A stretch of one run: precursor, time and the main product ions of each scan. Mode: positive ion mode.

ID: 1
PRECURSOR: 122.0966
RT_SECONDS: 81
77.0390/0.33,
78.9953/0.05,
79.0543/0.39,
91.0505/0.08,
95.0503/0.15,
96.9921/0.07,
103.0542/0.61,
105.0441/0.20,
105.0698/1.00,
106.0739/0.18,
106.9020/0.04,
120.0774/0.05

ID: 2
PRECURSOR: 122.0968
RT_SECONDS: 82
77.0387/0.29,
79.0543/0.59,
81.9366/0.03,
83.9309/0.06,
91.0535/0.14,
95.0501/0.08,
96.0447/0.05,
97.9955/0.04,
103.0541/0.72,
104.0566/0.08,
105.0458/0.09,
105.0701/1.00,
106.0736/0.13,
113.0597/0.04

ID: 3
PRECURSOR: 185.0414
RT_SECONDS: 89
83.0512/0.13,
86.0928/0.10,
88.9334/0.15,
97.9689/1.00,
107.9566/0.11,
113.9620/0.26,
117.9785/0.09,
118.9207/0.11,
118.9422/0.34,
133.0354/0.14,
138.8955/0.10,
139.0887/0.11,
141.9658/0.14,
153.9511/0.09

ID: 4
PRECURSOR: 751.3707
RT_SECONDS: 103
157.0805/0.11,
226.0843/0.17,
244.1595/0.18,
262.1003/0.11,
301.1870/0.39,
380.1513/0.12,
382.2113/0.14,
400.0690/0.11,
469.1648/0.10,
526.3166/0.13,
555.7142/0.12,
578.3080/0.12,
590.1412/0.14,
751.3721/1.00

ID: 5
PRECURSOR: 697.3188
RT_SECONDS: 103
97.0275/0.15,
127.0865/0.11,
155.0819/0.39,
171.0786/0.11,
229.1397/0.12,
252.1164/0.19,
280.1211/1.00,
281.1192/0.27,
412.1499/0.12,
414.2017/0.22,
507.2264/0.13,
562.1813/0.11,
640.2825/0.13,
697.3090/0.11

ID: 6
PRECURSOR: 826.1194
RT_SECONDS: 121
132.0788/0.05,
188.0701/0.29,
205.0965/0.16,
227.0795/0.04,
449.7444/0.03,
540.0084/0.05,
588.9064/0.03,
621.9509/0.03,
622.0287/1.00,
622.9948/0.05,
623.0356/0.17,
624.0423/0.04,
625.0502/0.03,
638.0712/0.07

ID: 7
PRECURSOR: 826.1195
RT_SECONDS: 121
188.0709/0.27,
189.0695/0.07,
193.0825/0.02,
203.1295/0.03,
205.0956/0.26,
280.1189/0.05,
287.0774/0.03,
342.1127/0.03,
436.1322/0.03,
542.6093/0.03,
618.6508/0.02,
622.0316/1.00,
623.0399/0.14,
624.0294/0.03

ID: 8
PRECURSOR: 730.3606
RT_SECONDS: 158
84.0817/0.10,
86.0961/0.17,
147.1138/0.11,
199.1139/0.15,
217.1332/0.37,
226.1540/0.27,
244.1671/1.00,
245.1287/0.10,
281.1161/0.10,
340.1312/0.25,
422.1538/0.15,
488.2890/0.14,
727.8425/0.14,
730.3658/0.86

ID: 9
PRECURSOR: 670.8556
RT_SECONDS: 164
86.0976/0.24,
120.0825/0.24,
173.1275/0.42,
201.1245/0.81,
217.1315/0.32,
270.1196/0.21,
300.1925/1.00,
301.1922/0.27,
317.6625/0.21,
408.1927/0.26,
440.2226/0.21,
480.2596/0.22,
634.3268/0.80,
635.3241/0.29

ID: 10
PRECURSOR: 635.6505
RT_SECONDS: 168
86.0961/1.00,
199.0717/0.22,
219.1472/0.24,
229.1158/0.20,
261.1255/0.23,
284.1234/0.62,
285.1260/0.20,
369.2102/0.22,
376.1874/0.24,
390.2178/0.47,
390.7208/0.23,
397.2097/0.48,
398.2111/0.24,
496.2790/0.21

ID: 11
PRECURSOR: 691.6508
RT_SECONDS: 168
86.0960/0.51,
120.0780/0.65,
136.0740/0.45,
284.1220/0.90,
369.2159/0.66,
383.1865/0.53,
397.2023/0.55,
399.2290/0.74,
438.7280/0.52,
447.2401/0.85,
492.2615/0.69,
496.2780/0.69,
550.3070/0.46,
657.3216/1.00

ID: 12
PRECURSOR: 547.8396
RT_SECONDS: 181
86.0988/0.40,
129.0976/0.15,
231.1761/0.38,
240.1577/0.20,
284.2013/0.16,
287.7555/0.13,
313.6918/0.42,
362.2231/0.35,
376.2178/1.00,
376.7194/0.14,
377.2188/0.23,
382.2539/0.12,
489.2962/0.12,
527.8871/0.11

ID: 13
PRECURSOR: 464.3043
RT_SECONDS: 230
76.0407/0.23,
199.1474/0.15,
223.1472/0.20,
225.1702/0.29,
227.1447/0.69,
235.1482/0.23,
253.1618/0.31,
265.1920/0.15,
309.2177/0.16,
317.2270/0.47,
335.2385/1.00,
336.2388/0.14,
353.2424/0.18,
410.2689/0.66

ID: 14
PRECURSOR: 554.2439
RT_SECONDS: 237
239.0197/0.03,
281.0732/0.03,
283.7733/0.03,
309.6853/0.03,
482.1817/0.03,
489.2997/0.03,
515.3276/0.04,
519.2344/0.03,
535.1224/0.03,
536.2361/0.13,
537.2379/0.03,
538.2343/0.04,
551.3438/0.03,
554.2457/1.00

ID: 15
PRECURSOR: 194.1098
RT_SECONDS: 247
85.9590/0.08,
88.0167/0.12,
105.0446/0.08,
106.9914/0.07,
107.0473/0.52,
115.9563/0.09,
131.9499/0.08,
133.0643/0.06,
135.0436/1.00,
136.9249/0.08,
143.0069/0.09,
179.0536/0.07,
188.9308/0.07,
192.1014/0.09

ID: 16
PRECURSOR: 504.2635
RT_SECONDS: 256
163.0032/0.08,
176.9392/0.07,
278.8346/0.11,
293.9929/0.09,
310.9196/0.09,
312.0491/0.08,
320.8799/0.09,
374.2761/0.08,
406.2383/0.10,
413.6801/0.09,
464.2506/0.08,
486.2511/0.44,
487.2547/0.17,
504.2657/1.00

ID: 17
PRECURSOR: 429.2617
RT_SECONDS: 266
92.1230/0.08,
130.0653/0.10,
167.0963/0.09,
177.0533/0.07,
178.8881/0.07,
233.0644/0.11,
239.8920/0.07,
247.0168/0.08,
252.0899/0.07,
255.0893/0.09,
283.0727/0.10,
295.2098/0.08,
327.1500/0.07,
429.2663/1.00

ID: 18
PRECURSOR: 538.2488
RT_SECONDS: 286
90.9724/0.09,
195.0967/0.08,
206.9235/0.08,
236.1419/0.10,
250.0188/0.09,
256.9992/0.09,
267.2414/0.07,
286.0713/0.09,
286.8929/0.11,
364.8981/0.09,
451.2146/0.13,
502.2461/0.18,
520.2402/0.35,
538.2501/1.00

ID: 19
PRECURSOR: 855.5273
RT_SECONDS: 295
101.0721/0.11,
136.0774/0.11,
338.1329/0.10,
431.2657/0.18,
447.2454/0.50,
448.2433/0.09,
453.2542/0.15,
465.2484/0.53,
466.2628/0.10,
483.2639/0.09,
691.8780/0.09,
759.4525/0.09,
834.4626/0.09,
855.5203/1.00

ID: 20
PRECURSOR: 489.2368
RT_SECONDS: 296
80.9477/0.19,
159.1168/0.13,
411.2197/0.15,
429.2372/0.27,
431.2733/0.72,
432.2724/0.14,
433.2369/0.43,
435.2388/0.14,
447.2420/1.00,
453.2633/0.51,
454.2513/0.17,
465.2530/0.61,
471.2682/0.17,
483.2707/0.33

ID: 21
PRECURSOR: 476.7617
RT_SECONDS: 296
213.1633/0.10,
321.0623/0.09,
355.2609/1.00,
356.2661/0.27,
413.2338/0.09,
429.2353/0.10,
433.2781/0.16,
447.1816/0.10,
447.2417/0.25,
448.2537/0.16,
456.2398/0.16,
465.2516/0.37,
466.2582/0.30,
467.2507/0.16

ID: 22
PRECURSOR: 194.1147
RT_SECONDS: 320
80.9457/0.06,
86.9945/0.06,
98.0601/0.11,
103.0558/0.05,
105.0749/0.08,
107.0511/0.36,
108.0503/0.17,
111.0930/0.05,
135.0440/1.00,
136.0468/0.05,
137.9432/0.06,
141.9581/0.06,
188.9735/0.06,
194.1159/0.14

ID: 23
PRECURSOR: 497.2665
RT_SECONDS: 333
83.0623/0.24,
143.0007/0.08,
157.8985/0.11,
168.9388/0.08,
189.0476/0.10,
215.9324/0.10,
233.0510/0.08,
277.0719/0.08,
310.7897/0.08,
340.8397/0.08,
427.2715/0.08,
437.1903/1.00,
438.1942/0.16,
471.1648/0.19

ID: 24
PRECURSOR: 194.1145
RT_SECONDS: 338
76.9258/0.04,
98.0589/0.06,
107.0499/0.39,
134.0589/0.11,
135.0435/1.00,
136.0448/0.04,
137.9569/0.04,
140.0038/0.04,
140.9704/0.06,
141.9630/0.05,
149.0601/0.03,
165.8972/0.06,
176.0705/0.05,
194.1184/0.09

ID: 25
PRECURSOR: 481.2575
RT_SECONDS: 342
158.9691/0.16,
213.1558/0.09,
244.9618/0.10,
246.9094/0.11,
250.8823/0.14,
256.2237/0.11,
276.9651/0.13,
278.8519/0.09,
426.1755/0.15,
435.2461/1.00,
437.2739/0.14,
453.2663/0.09,
456.8603/0.12,
465.2513/0.10

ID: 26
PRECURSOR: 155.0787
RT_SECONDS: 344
96.0802/0.05,
125.1072/0.08,
127.0852/0.18,
153.1374/1.00

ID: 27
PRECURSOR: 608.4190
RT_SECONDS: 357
215.1778/0.03,
321.2634/0.05,
339.2695/0.04,
357.2788/1.00,
358.2810/0.32,
359.2848/0.05,
394.2534/0.03,
403.2654/0.04,
412.2704/0.05,
431.2444/0.13,
449.2571/0.25,
450.2598/0.09,
467.2663/0.14,
591.4026/0.04

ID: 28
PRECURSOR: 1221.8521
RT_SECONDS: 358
437.2647/0.53,
438.2692/0.13,
823.5439/0.05,
824.5402/0.09,
825.5517/0.09,
826.5632/0.03,
828.5347/0.03,
829.5583/1.00,
830.5613/0.48,
831.5588/0.11,
832.5612/0.03

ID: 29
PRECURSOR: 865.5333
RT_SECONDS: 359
80.9478/0.12,
82.9439/0.07,
415.2833/0.04,
429.4831/0.03,
435.2483/0.03,
437.2628/0.42,
438.2648/0.03,
444.2490/0.04,
472.2331/0.03,
473.2396/1.00,
474.2448/0.32,
475.2343/0.22,
476.2395/0.04,
609.8718/0.03

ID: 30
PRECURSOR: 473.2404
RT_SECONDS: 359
80.9482/1.00,
82.9475/0.23,
164.8130/0.12,
213.1632/0.10,
413.2376/0.14,
415.2770/0.51,
417.3139/0.14,
431.2383/0.17,
433.2871/0.26,
434.3049/0.14,
437.2603/0.69,
438.2664/0.19,
449.2632/0.36,
473.2380/0.15

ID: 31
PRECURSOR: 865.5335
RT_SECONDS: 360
80.9466/0.08,
82.9446/0.06,
270.1476/0.03,
327.9644/0.03,
437.2610/0.15,
438.2663/0.10,
450.2754/0.03,
473.2385/1.00,
474.2442/0.31,
475.2380/0.49,
476.2432/0.11,
478.2935/0.03,
761.3877/0.04,
829.5411/0.04

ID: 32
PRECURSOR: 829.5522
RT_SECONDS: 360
184.0744/0.27,
185.0781/0.09,
368.7234/0.04,
415.2783/0.14,
437.1955/0.24,
437.2617/1.00,
438.2047/0.10,
438.2689/0.23,
455.2855/0.05,
551.6937/0.05,
633.4208/0.05,
634.4127/0.06,
827.5464/0.05,
829.5576/0.22

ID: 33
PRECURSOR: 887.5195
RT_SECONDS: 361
195.1158/0.16,
430.2066/0.14,
437.2665/1.00,
449.2512/0.19,
453.2119/0.13,
495.2203/0.60,
497.2203/0.35,
500.2651/0.25,
613.1363/0.15,
810.4714/0.15,
823.5363/0.20,
824.5379/0.14,
845.5023/0.16,
851.5443/0.39

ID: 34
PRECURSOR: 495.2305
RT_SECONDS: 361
178.1192/0.10,
193.1115/0.09,
222.1611/0.11,
299.1816/0.11,
305.1340/0.07,
337.1186/0.08,
413.1606/0.07,
416.2784/0.06,
419.2620/0.10,
437.2632/1.00,
438.2648/0.14,
439.2744/0.08,
493.1997/0.07,
493.3655/0.09

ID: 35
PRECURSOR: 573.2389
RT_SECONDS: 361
90.9755/0.10,
149.1333/0.11,
158.9701/0.10,
163.0346/0.12,
207.0567/0.11,
437.2083/0.11,
437.2674/1.00,
438.2681/0.33,
461.1879/0.11,
467.2594/0.12,
495.1918/0.10,
505.2513/0.16,
526.2422/0.10,
550.1780/0.10

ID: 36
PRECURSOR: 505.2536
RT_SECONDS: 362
116.9567/0.09,
118.9167/0.09,
125.0608/0.09,
168.9374/0.11,
202.1628/0.11,
295.0623/0.14,
320.1000/0.13,
413.2672/0.11,
431.2601/0.11,
437.1242/0.13,
437.2639/1.00,
438.2740/0.13,
449.2596/0.31,
455.2844/0.10

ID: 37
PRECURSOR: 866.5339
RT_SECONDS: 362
80.9471/0.17,
82.9448/0.15,
90.9762/0.14,
184.1454/0.10,
296.1934/0.09,
415.2815/0.07,
437.2654/0.18,
438.2627/0.10,
473.2386/1.00,
474.2490/0.24,
475.2461/0.14,
491.7977/0.07,
757.1638/0.12,
807.4477/0.09

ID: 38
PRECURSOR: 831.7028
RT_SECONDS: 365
90.9772/0.15,
125.0013/0.22,
181.0940/0.12,
184.0761/1.00,
185.0779/0.25,
200.9521/0.14,
226.9528/0.34,
228.9573/0.12,
245.0629/0.18,
432.2544/0.11,
437.2589/0.46,
443.2818/0.14,
495.2250/0.25,
563.3073/0.14

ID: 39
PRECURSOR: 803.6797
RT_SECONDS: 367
156.9480/0.09,
184.0727/1.00,
200.9555/0.10,
203.0223/0.10,
226.9525/0.17,
337.2776/0.11,
400.8548/0.09,
403.2550/0.09,
415.2865/0.15,
430.7961/0.09,
433.2898/0.09,
466.9005/0.09,
575.6342/0.10,
594.9860/0.10

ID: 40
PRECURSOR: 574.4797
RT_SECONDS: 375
90.9751/0.09,
206.9944/0.10,
219.1960/0.13,
236.9232/0.10,
239.0824/0.11,
243.1369/0.10,
254.9012/0.10,
300.1442/0.11,
306.8488/0.11,
437.2574/0.10,
439.1952/0.10,
571.9778/0.11,
572.4720/1.00,
574.4734/0.34

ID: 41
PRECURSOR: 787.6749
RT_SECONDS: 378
86.0955/0.14,
128.9528/0.06,
184.0738/1.00,
185.0760/0.11,
201.9634/0.06,
226.9504/0.07,
229.1235/0.08,
310.7884/0.07,
321.9483/0.07,
382.0523/0.06,
409.2320/0.08,
446.8921/0.08,
494.8368/0.06,
605.8453/0.06

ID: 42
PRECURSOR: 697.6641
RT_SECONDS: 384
156.9848/0.10,
218.9222/0.11,
271.1604/0.18,
287.1561/0.09,
329.1929/0.11,
360.3219/1.00,
361.3358/0.20,
437.9984/0.12,
457.0268/0.09,
514.7994/0.10,
561.2779/0.11,
572.7585/0.10,
580.3532/0.09,
695.6282/0.12

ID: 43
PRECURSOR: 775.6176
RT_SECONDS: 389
184.0741/1.00,
184.8820/0.07,
185.0750/0.12,
208.9412/0.06,
226.9534/0.16,
268.9355/0.06,
310.9322/0.05,
437.1945/0.40,
438.8762/0.06,
441.2979/0.06,
642.2250/0.05,
694.4516/0.07,
696.6813/0.05,
715.5951/0.06

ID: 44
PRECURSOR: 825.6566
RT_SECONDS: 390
86.0963/0.07,
90.9788/0.10,
124.9984/0.08,
128.9540/0.07,
146.9692/0.05,
184.0740/1.00,
226.9467/0.06,
452.2270/0.06,
642.5817/0.14,
754.9928/0.07,
766.5699/0.10,
768.5887/0.05,
822.5397/0.07,
823.5414/0.06

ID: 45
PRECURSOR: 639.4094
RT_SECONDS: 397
97.0998/0.07,
184.0704/0.06,
193.0743/0.08,
226.9506/0.09,
227.8736/0.06,
230.9590/0.06,
232.9056/0.06,
319.2254/0.07,
322.8787/0.06,
339.2075/0.06,
369.0823/0.06,
460.7757/0.06,
603.2470/0.07,
639.4094/1.00

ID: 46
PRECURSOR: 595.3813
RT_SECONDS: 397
177.0472/0.04,
184.8893/0.07,
200.9508/0.12,
207.0969/0.07,
251.0823/0.04,
252.8669/0.05,
299.1857/0.06,
311.2856/0.05,
366.1662/0.06,
431.0254/0.06,
454.1591/0.06,
511.2770/0.07,
593.3311/0.04,
595.3812/1.00

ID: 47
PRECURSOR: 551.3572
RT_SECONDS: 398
147.0748/0.08,
219.1009/0.08,
263.3297/0.10,
264.2672/0.30,
277.2170/0.09,
292.1260/0.10,
311.1463/0.08,
312.3021/0.10,
320.1937/0.11,
345.1777/0.14,
437.2763/0.14,
492.3893/0.09,
547.8429/0.08,
551.3565/1.00

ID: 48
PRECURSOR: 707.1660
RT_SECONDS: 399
158.9632/0.28,
178.0928/0.11,
184.0763/0.80,
200.9533/0.14,
226.9554/0.17,
242.9508/0.13,
310.9169/0.13,
346.7923/0.11,
377.2385/0.14,
378.9137/0.15,
577.8784/0.12,
582.9796/0.15,
609.4218/0.15,
707.1641/1.00

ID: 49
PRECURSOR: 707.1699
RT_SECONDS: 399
86.0967/0.20,
174.9538/0.13,
178.1022/0.15,
184.0726/1.00,
185.0777/0.17,
186.0790/0.10,
200.9579/0.17,
232.9127/0.15,
244.8407/0.10,
368.2187/0.10,
377.2481/0.10,
456.7822/0.11,
475.4162/0.12,
703.6516/0.14

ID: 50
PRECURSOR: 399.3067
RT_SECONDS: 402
77.0046/0.04,
93.0657/0.06,
123.0769/0.06,
123.1154/0.06,
184.0729/0.11,
185.0738/0.09,
199.0783/0.09,
215.9074/0.04,
273.0723/0.05,
296.2882/0.07,
315.0090/0.04,
343.2207/0.05,
397.2681/0.06,
399.3126/1.00

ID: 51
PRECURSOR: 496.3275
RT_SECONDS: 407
83.0589/0.09,
90.9772/0.44,
128.9556/0.07,
158.0427/0.07,
158.9634/1.00,
162.9048/0.09,
191.1022/0.09,
226.9527/0.42,
252.2463/0.07,
453.2656/0.10,
481.2557/0.08,
493.3393/0.07,
493.4796/0.12,
496.3273/0.57

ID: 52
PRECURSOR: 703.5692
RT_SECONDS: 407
104.1072/0.03,
158.9630/0.15,
159.9666/0.03,
184.0734/1.00,
185.0748/0.03,
200.9538/0.04,
226.9515/0.36,
336.9298/0.03,
430.9430/0.05,
499.1520/0.04,
561.4992/0.06,
568.3233/0.04,
701.4385/0.06,
701.5125/0.03

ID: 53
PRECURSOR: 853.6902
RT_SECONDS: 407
86.0963/0.24,
184.0744/0.34,
185.0762/0.15,
226.9512/0.14,
305.9821/0.15,
310.9297/0.22,
378.9075/0.27,
668.5967/0.17,
670.6114/0.88,
671.6079/0.21,
792.5924/0.25,
794.6102/1.00,
795.6054/0.29,
851.6575/0.26

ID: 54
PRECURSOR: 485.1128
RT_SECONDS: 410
75.0437/0.06,
107.9712/0.07,
148.0385/0.06,
158.9590/0.07,
184.8882/0.05,
200.9494/0.04,
210.0454/0.05,
242.8396/0.05,
257.1584/0.04,
283.2688/0.05,
317.1989/0.04,
402.2216/0.05,
425.2281/0.05,
485.1151/1.00

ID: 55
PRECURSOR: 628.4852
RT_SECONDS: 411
150.9298/0.05,
158.9640/0.16,
181.0435/0.05,
226.9474/0.08,
252.2702/0.06,
313.2491/0.06,
322.1864/0.07,
420.8936/0.05,
420.9175/0.06,
428.7692/0.06,
536.1752/0.06,
540.3342/0.09,
560.5016/1.00,
561.5031/0.30

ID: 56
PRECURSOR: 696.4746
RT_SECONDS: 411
90.9767/0.21,
148.9506/0.07,
158.9658/0.11,
211.0944/0.08,
226.9548/0.16,
227.9584/0.08,
311.3000/0.07,
336.3403/0.11,
364.0933/0.08,
560.4972/1.00,
561.5011/0.61,
562.5212/0.11,
693.4871/0.08,
694.6237/0.09

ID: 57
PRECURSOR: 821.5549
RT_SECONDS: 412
86.0972/0.04,
146.9871/0.03,
184.0727/1.00,
185.0776/0.10,
186.0775/0.04,
226.9486/0.02,
638.6108/0.04,
640.6129/0.02,
642.5821/0.08,
643.5876/0.05,
766.5727/0.05,
767.5882/0.03,
817.6661/0.03,
821.5575/0.15

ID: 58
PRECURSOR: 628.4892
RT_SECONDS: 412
95.0841/0.05,
116.0711/0.05,
158.9621/0.16,
186.0803/0.04,
200.9557/0.11,
226.9537/0.05,
245.1056/0.04,
298.3474/0.05,
501.3051/0.04,
513.2656/0.04,
544.1973/0.05,
560.5020/1.00,
561.5042/0.11,
626.8439/0.06

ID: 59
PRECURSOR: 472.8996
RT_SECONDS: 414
80.9480/0.09,
182.0858/0.15,
200.9556/0.39,
201.9560/0.10,
211.9412/0.13,
226.9482/0.10,
233.0988/0.08,
336.9926/0.11,
406.1947/0.09,
429.2823/0.09,
433.2674/0.09,
455.3563/0.11,
470.4809/0.14,
471.3300/1.00

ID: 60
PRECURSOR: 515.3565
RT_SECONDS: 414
102.0889/0.14,
138.0528/0.10,
184.8905/0.21,
198.9545/0.11,
256.2637/0.10,
257.2650/0.09,
264.2671/0.19,
282.2675/0.11,
283.2636/0.21,
302.8607/0.11,
341.2197/0.13,
512.3362/0.10,
512.5141/0.10,
515.3566/1.00

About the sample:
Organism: Cutibacterium acnes
Mass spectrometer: maXis
Study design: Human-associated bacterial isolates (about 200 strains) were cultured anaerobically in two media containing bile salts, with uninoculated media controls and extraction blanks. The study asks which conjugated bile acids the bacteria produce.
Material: bacterial culture
Method: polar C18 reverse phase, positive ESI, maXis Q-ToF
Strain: Propionibacterium acnes HL110PA4
Medium: fecal culture medium with bile salts
Extract: methanol
Time: 72 h anaerobic incubation
Study: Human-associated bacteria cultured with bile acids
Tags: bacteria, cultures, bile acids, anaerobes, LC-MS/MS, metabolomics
